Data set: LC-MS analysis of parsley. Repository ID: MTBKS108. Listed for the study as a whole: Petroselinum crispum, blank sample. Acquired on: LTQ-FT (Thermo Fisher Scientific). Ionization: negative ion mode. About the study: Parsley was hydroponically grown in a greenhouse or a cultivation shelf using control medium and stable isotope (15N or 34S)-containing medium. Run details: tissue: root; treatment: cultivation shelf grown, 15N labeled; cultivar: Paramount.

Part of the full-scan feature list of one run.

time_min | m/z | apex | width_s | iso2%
12.42 | 972.3104 | 4.7e4 | 7 | -
12.42 | 237.0615 | 4.2e4 | 20 | -
12.42 | 976.2971 | 4.1e4 | 7 | -
12.42 | 1125.8902 | 3.9e4 | 18 | -
12.42 | 1354.0254 | 3.9e4 | 27 | -
12.42 | 1381.8690 | 3.6e4 | 14 | -
12.42 | 483.0766 | 3.4e4 | 32 | -
12.42 | 483.7269 | 3.4e4 | 32 | -
12.42 | 1348.9410 | 3.3e4 | 34 | -
12.42 | 1343.8973 | 3.3e4 | 29 | -
12.42 | 560.7602 | 2.9e4 | 16 | -
12.42 | 345.4813 | 2.7e4 | 16 | -
12.42 | 482.4280 | 2.7e4 | 32 | -
12.42 | 995.3599 | 2.7e4 | 7 | -
12.42 | 1105.5071 | 2.7e4 | 23 | -
12.42 | 561.6370 | 2.6e4 | 27 | -
12.42 | 972.8110 | 2.6e4 | 9 | -
12.42 | 520.3431 | 2.6e4 | 32 | -
12.42 | 480.8140 | 2.4e4 | 29 | -
12.42 | 516.2315 | 2.4e4 | 34 | -
12.42 | 520.2176 | 2.4e4 | 29 | -
12.42 | 325.1587 | 2.3e4 | 16 | -
12.42 | 1129.4289 | 2.1e4 | 32 | -
12.42 | 368.5126 | 2.1e4 | 16 | -
12.42 | 749.4295 | 2.1e4 | 22 | -
12.42 | 1143.2570 | 2.0e4 | 16 | -
12.42 | 921.2626 | 1.8e4 | 25 | -
12.42 | 448.2605 | 1.8e4 | 32 | -
12.42 | 749.2126 | 1.8e4 | 11 | -
12.42 | 520.0922 | 1.7e4 | 32 | -
12.42 | 517.5944 | 1.7e4 | 11 | -
12.42 | 516.7263 | 1.5e4 | 29 | -
12.42 | 425.2063 | 1.4e4 | 31 | -
12.42 | 127.3302 | 1.3e4 | 17 | -
12.42 | 395.8880 | 1.2e4 | 19 | -
12.45 | 225.0617 | 6.6e4 | 11 | -
12.45 | 1043.3093 | 6.3e4 | 11 | 32
12.45 | 225.0613 | 5.6e4 | 12 | -
12.45 | 677.0305 | 5.4e4 | 29 | -
12.45 | 1224.3942 | 5.4e4 | 9 | -
12.45 | 614.1837 | 5.3e4 | 18 | -
12.45 | 560.3232 | 5.2e4 | 32 | -
12.45 | 690.9661 | 5.1e4 | 12 | -
12.45 | 673.2248 | 5.0e4 | 27 | -
12.45 | 650.2274 | 4.8e4 | 10 | -
12.45 | 633.2008 | 4.7e4 | 12 | -
12.45 | 552.7696 | 4.5e4 | 12 | -
12.45 | 675.7572 | 4.4e4 | 30 | -
12.45 | 643.1845 | 4.4e4 | 9 | -
12.45 | 610.5680 | 4.3e4 | 30 | -
12.45 | 1137.3012 | 4.2e4 | 7 | -
12.45 | 1228.8838 | 4.2e4 | 9 | -
12.45 | 637.1963 | 4.1e4 | 12 | -
12.45 | 1053.8342 | 3.9e4 | 7 | -
12.45 | 895.2710 | 3.9e4 | 9 | -
12.45 | 1224.8981 | 3.6e4 | 7 | -
12.45 | 613.6966 | 3.4e4 | 27 | -
12.45 | 579.1780 | 3.3e4 | 14 | -
12.45 | 479.8508 | 3.3e4 | 32 | -
12.45 | 671.9659 | 2.9e4 | 25 | -
12.45 | 633.1288 | 2.9e4 | 9 | -
12.45 | 368.5168 | 2.8e4 | 16 | -
12.45 | 615.1540 | 2.8e4 | 9 | -
12.45 | 345.4855 | 2.7e4 | 14 | -
12.45 | 1135.2856 | 2.5e4 | 14 | -
12.45 | 269.0510 | 2.4e4 | 12 | -
12.45 | 502.5214 | 2.4e4 | 12 | -
12.45 | 481.7810 | 2.2e4 | 29 | -
12.45 | 1137.3728 | 1.9e4 | 11 | -
12.45 | 325.1631 | 1.8e4 | 33 | -
12.45 | 394.8354 | 1.7e4 | 16 | -
12.45 | 957.1275 | 1.7e4 | 37 | -
12.45 | 450.7912 | 1.7e4 | 31 | -
12.45 | 448.5402 | 1.6e4 | 19 | -
12.45 | 425.2111 | 1.6e4 | 13 | -
12.45 | 527.0734 | 1.6e4 | 30 | -
12.45 | 520.9720 | 1.5e4 | 34 | -
12.45 | 844.0959 | 1.5e4 | 34 | -
12.45 | 699.1646 | 1.4e4 | 14 | -
12.45 | 209.0662 | 1.4e4 | 16 | -
12.45 | 958.4027 | 1.4e4 | 24 | -
12.48 | 690.9551 | 4.4e4 | 12 | -
12.48 | 971.3038 | 3.9e4 | 7 | -
12.48 | 405.1250 | 3.4e4 | 18 | -
12.48 | 943.2561 | 3.3e4 | 13 | -
12.48 | 1053.2959 | 3.3e4 | 7 | -
12.48 | 1227.3767 | 2.7e4 | 6 | -
12.48 | 743.2470 | 2.6e4 | 12 | -
12.48 | 1119.8600 | 2.2e4 | 9 | -
12.48 | 502.5138 | 2.2e4 | 18 | -
12.48 | 1108.2616 | 2.0e4 | 24 | -
12.48 | 581.1934 | 2.0e4 | 26 | -
12.48 | 588.1780 | 2.0e4 | 7 | -
12.48 | 449.3817 | 1.9e4 | 16 | -
12.48 | 745.5421 | 1.8e4 | 36 | -
12.48 | 517.4706 | 1.7e4 | 27 | -
12.48 | 564.2832 | 1.7e4 | 30 | -
12.48 | 1053.2780 | 1.6e4 | 10 | -
12.48 | 451.0741 | 1.6e4 | 30 | -
12.51 | 165.0400 | 5.4e4 | 18 | -
12.51 | 345.1039 | 4.8e4 | 16 | -
12.51 | 1187.3769 | 4.3e4 | 11 | -
12.51 | 1193.3634 | 3.8e4 | 7 | -
12.51 | 165.0406 | 3.2e4 | 18 | -
12.51 | 1143.3663 | 2.6e4 | 13 | -
12.51 | 237.0617 | 2.3e4 | 13 | -
12.51 | 711.1835 | 2.2e4 | 18 | -
12.51 | 1211.4077 | 2.2e4 | 7 | -
12.51 | 1227.8784 | 1.7e4 | 9 | -
12.51 | 1124.2828 | 1.1e4 | 9 | -
12.54 | 602.1422 | 6.9e4 | 7 | -
12.54 | 683.2040 | 5.2e4 | 15 | -
12.54 | 707.2385 | 4.7e4 | 13 | -
12.54 | 651.1162 | 3.4e4 | 9 | -
12.54 | 690.9466 | 3.2e4 | 9 | -
12.54 | 375.1143 | 3.2e4 | 38 | -
12.54 | 552.7621 | 3.1e4 | 14 | -
12.54 | 1070.3302 | 2.9e4 | 7 | -
12.54 | 1215.3918 | 2.6e4 | 11 | -
12.54 | 848.1648 | 2.3e4 | 16 | -
12.57 | 1275.3307 | 3.5e4 | 7 | -
12.57 | 669.1926 | 2.7e4 | 9 | -
12.57 | 113.4327 | 2.6e4 | 7 | -
12.57 | 568.1459 | 2.5e4 | 7 | -
12.57 | 368.5084 | 1.7e4 | 5 | -
12.57 | 1207.2596 | 1.7e4 | 5 | -
12.60 | 771.1580 | 6.5e4 | 11 | -
12.60 | 331.0882 | 3.5e4 | 9 | -
12.60 | 567.1416 | 2.9e4 | 17 | -
12.60 | 695.1060 | 2.6e4 | 13 | -
12.60 | 639.1991 | 2.4e4 | 13 | -
12.60 | 565.1393 | 1.9e4 | 9 | -
12.60 | 567.1718 | 1.8e4 | 17 | -
12.60 | 246.0678 | 1.5e4 | 15 | -
12.60 | 843.1810 | 1.4e4 | 9 | -
12.60 | 567.1842 | 1.1e4 | 7 | -
12.63 | 273.0594 | 3.1e4 | 19 | -
12.63 | 703.0878 | 1.6e4 | 13 | -
12.66 | 227.0768 | 4.1e4 | 13 | -
12.66 | 771.0517 | 1.8e4 | 12 | -
12.66 | 333.1091 | 1.3e4 | 10 | -
12.66 | 653.1298 | 1.2e4 | 12 | -
12.69 | 509.1726 | 5.4e4 | 17 | -
12.69 | 339.0741 | 3.6e4 | 12 | -
12.69 | 1013.2374 | 2.0e4 | 10 | -
12.73 | 509.0660 | 3.8e4 | 10 | -
12.73 | 355.1054 | 3.0e4 | 10 | -
12.73 | 551.1834 | 2.1e4 | 10 | -
12.73 | 353.0896 | 1.6e4 | 10 | -
12.73 | 441.0919 | 1.2e4 | 8 | -
12.76 | 811.2366 | 1.5e4 | 16 | -
12.76 | 377.1062 | 1.2e4 | 10 | -
12.80 | 579.1782 | 4.9e4 | 10 | -
12.80 | 749.2354 | 4.1e4 | 6 | -
12.80 | 651.1159 | 3.3e4 | 6 | -
12.80 | 1011.2205 | 2.7e4 | 6 | -
12.80 | 943.2570 | 1.6e4 | 8 | -
12.80 | 519.1569 | 1.1e4 | 8 | -
12.83 | 565.1624 | 5.3e4 | 8 | -
12.83 | 951.3051 | 4.6e4 | 6 | -
12.83 | 781.1864 | 3.1e4 | 10 | -
12.83 | 521.1730 | 2.6e4 | 8 | -
12.83 | 747.2404 | 2.0e4 | 18 | -
12.83 | 521.1512 | 1.5e4 | 6 | -
12.83 | 277.0954 | 1.5e4 | 10 | -
12.86 | 1074.3277 | 6.4e4 | 8 | -
12.86 | 1241.9037 | 6.2e4 | 8 | -
12.86 | 1070.3418 | 5.5e4 | 6 | -
12.86 | 1431.4551 | 4.7e4 | 8 | -
12.86 | 1245.3899 | 4.3e4 | 6 | -
12.86 | 746.2209 | 4.3e4 | 8 | -
12.86 | 614.1871 | 3.9e4 | 10 | -
12.86 | 719.2022 | 3.9e4 | 58 | -
12.86 | 489.1723 | 3.9e4 | 8 | -
12.86 | 831.2889 | 3.7e4 | 8 | -
12.86 | 432.1080 | 2.9e4 | 17 | -
12.86 | 699.2202 | 1.7e4 | 8 | -
12.86 | 563.1467 | 1.4e4 | 13 | -
12.90 | 552.7604 | 2.9e4 | 35 | -
12.90 | 789.6453 | 2.3e4 | 20 | -
12.90 | 844.0958 | 1.1e4 | 22 | -
12.93 | 387.1068 | 2.7e4 | 30 | -
12.93 | 425.2071 | 1.9e4 | 47 | -
12.93 | 405.0812 | 1.6e4 | 20 | -
12.93 | 406.6270 | 1.3e4 | 16 | -
12.96 | 405.0893 | 5.1e4 | 18 | -
12.96 | 1074.3555 | 2.5e4 | 7 | -
12.96 | 405.1162 | 2.0e4 | 22 | -
12.96 | 405.0853 | 1.8e4 | 16 | -
12.96 | 368.5098 | 1.8e4 | 42 | -
12.96 | 502.5073 | 1.7e4 | 35 | -
12.96 | 405.1203 | 1.5e4 | 20 | -
12.96 | 405.0837 | 1.4e4 | 22 | -
12.96 | 405.1304 | 1.3e4 | 20 | -
12.96 | 405.1262 | 1.2e4 | 14 | -
12.96 | 729.1502 | 1.2e4 | 23 | -
12.96 | 690.9307 | 1.2e4 | 17 | -
12.96 | 405.1357 | 1.1e4 | 18 | -
12.99 | 697.2051 | 2.8e4 | 29 | -
12.99 | 1105.5059 | 2.6e4 | 36 | -
